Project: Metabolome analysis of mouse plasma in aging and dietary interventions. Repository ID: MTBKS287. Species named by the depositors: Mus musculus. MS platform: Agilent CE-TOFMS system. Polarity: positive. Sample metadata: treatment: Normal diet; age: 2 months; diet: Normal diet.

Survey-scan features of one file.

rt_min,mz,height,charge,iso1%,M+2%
40.79,129.029,7.6e3,-,-,-
40.81,215.019,5.6e3,1,14,-
40.82,175.024,3.7e3,-,-,-
40.82,297.239,2.8e3,-,-,-
40.83,65.958,8.9e3,-,-,-
40.83,87.082,2.6e3,-,-,-
40.85,64.016,2.9e3,-,-,-
40.85,195.028,2.3e3,-,-,-
40.85,251.080,2.3e3,-,-,-
40.86,193.036,3.6e3,-,-,-
40.86,107.073,3.3e3,-,-,-
40.86,263.004,2.8e3,-,-,-
40.87,97.171,3.6e3,-,-,-
40.88,67.002,3.0e3,-,-,-
40.89,153.036,6.6e3,-,-,-
40.91,175.024,3.1e3,-,-,-
40.91,87.082,2.6e3,-,-,-
40.91,267.228,2.2e3,-,-,-
40.92,83.149,2.8e3,-,-,-
40.93,68.017,4.4e3,-,-,-
40.93,161.059,2.9e3,-,-,-
40.94,107.069,3.7e3,-,-,-
40.95,68.071,2.7e3,-,-,-
40.96,66.019,8.8e3,-,-,-
40.97,68.023,4.0e3,-,-,-
40.97,97.173,3.6e3,-,-,-
40.99,66.917,3.3e3,-,-,-
40.99,67.361,2.5e3,-,-,-
40.99,84.963,2.4e3,-,-,-
41.01,66.502,5.2e3,-,-,-
41.02,425.220,6.6e3,-,-,-
41.02,68.997,5.5e3,-,-,-
41.02,165.008,2.6e3,-,-,-
41.02,182.038,2.5e3,-,-,-
41.03,116.996,5.0e3,-,-,-
41.04,65.968,8.9e3,-,-,-
41.04,297.245,2.6e3,-,-,-
41.05,84.959,2.4e3,-,-,-
41.06,161.050,2.9e3,-,-,-
41.07,66.710,4.1e3,-,-,-
41.07,101.009,2.4e3,-,-,-
41.09,129.033,8.2e3,-,-,-
41.11,69.000,5.4e3,-,-,-
41.12,67.460,2.2e3,-,-,-
41.13,83.149,2.5e3,-,-,-
41.14,161.059,2.9e3,-,-,-
41.15,122.059,2.2e3,-,-,-
41.16,64.018,3.0e3,-,-,-
41.16,197.229,2.2e3,-,-,-
41.17,66.230,8.0e3,-,-,-
41.17,116.986,4.8e3,-,-,-
41.18,153.031,7.5e3,-,-,-
41.19,297.245,2.8e3,-,-,-
41.22,68.996,5.7e3,-,-,-
41.23,107.072,3.7e3,-,-,-
41.24,267.228,2.4e3,-,-,-
41.25,66.747,3.8e3,-,-,-
41.26,66.832,3.7e3,-,-,-
41.26,297.239,2.7e3,-,-,-
41.26,197.224,2.2e3,-,-,-
41.27,68.021,3.9e3,-,-,-
41.27,67.219,3.0e3,-,-,-
41.28,101.009,2.3e3,-,-,-
41.29,385.298,2.2e3,-,-,-
41.31,116.996,5.3e3,-,-,-
41.32,66.860,3.4e3,-,-,-
41.32,195.028,2.6e3,-,-,-
41.32,87.081,2.4e3,-,-,-
41.34,64.984,2.7e3,-,-,-
41.35,68.024,4.2e3,-,-,-
41.36,129.029,7.8e3,-,-,-
41.37,66.249,7.5e3,-,-,-
41.37,67.214,3.0e3,-,-,-
41.37,267.234,2.5e3,-,-,-
41.38,65.968,8.8e3,-,-,-
41.39,66.000,8.7e3,-,-,-
41.41,107.069,3.3e3,-,-,-
41.41,64.016,3.3e3,-,-,-
41.41,182.033,3.1e3,-,-,-
41.41,101.009,2.5e3,-,-,-
41.41,51.106,2.4e3,-,-,-
41.41,197.224,2.4e3,-,-,-
41.43,66.592,4.6e3,-,-,-
41.43,66.681,4.1e3,-,-,-
41.45,66.662,4.3e3,-,-,-
41.45,107.073,3.7e3,-,-,-
41.45,137.032,2.3e3,-,-,-
41.46,297.245,2.8e3,-,-,-
41.47,182.038,2.9e3,-,-,-
41.48,66.352,6.1e3,-,-,-
41.48,162.996,4.3e3,-,-,-
41.49,129.029,7.3e3,-,-,-
41.49,68.076,2.6e3,-,-,-
41.51,135.024,3.4e3,-,-,-
41.51,87.081,2.8e3,-,-,-
41.51,251.081,2.5e3,-,-,-
41.52,67.370,2.4e3,-,-,-
41.55,68.021,4.1e3,-,-,-
41.57,84.073,2.6e3,-,-,-
41.63,66.253,7.8e3,-,-,-
41.63,161.054,3.3e3,-,-,-
41.63,67.002,3.2e3,-,-,-
41.65,66.314,6.8e3,-,-,-
41.67,66.488,5.3e3,-,-,-
41.67,66.625,4.4e3,-,-,-
41.67,66.724,4.1e3,-,-,-
41.68,68.018,4.0e3,-,-,-
41.68,297.239,3.0e3,1,24,-
41.68,67.588,2.3e3,-,-,-
41.69,107.069,3.5e3,-,-,-
41.71,97.202,2.4e3,-,-,-
41.72,66.465,5.4e3,-,-,-
41.73,101.013,2.3e3,-,-,-
41.74,195.027,2.5e3,-,-,-
41.75,66.441,5.8e3,-,-,-
41.77,355.288,5.6e3,-,-,-
41.81,64.980,2.7e3,-,-,-
41.83,66.907,3.3e3,-,-,-
41.84,67.304,2.6e3,-,-,-
41.86,66.775,3.8e3,-,-,-
41.87,66.286,7.4e3,-,-,-
41.88,425.212,6.3e3,-,-,-
41.89,68.072,2.8e3,-,-,-
41.89,385.298,2.5e3,-,-,-
41.91,107.069,4.1e3,-,-,-
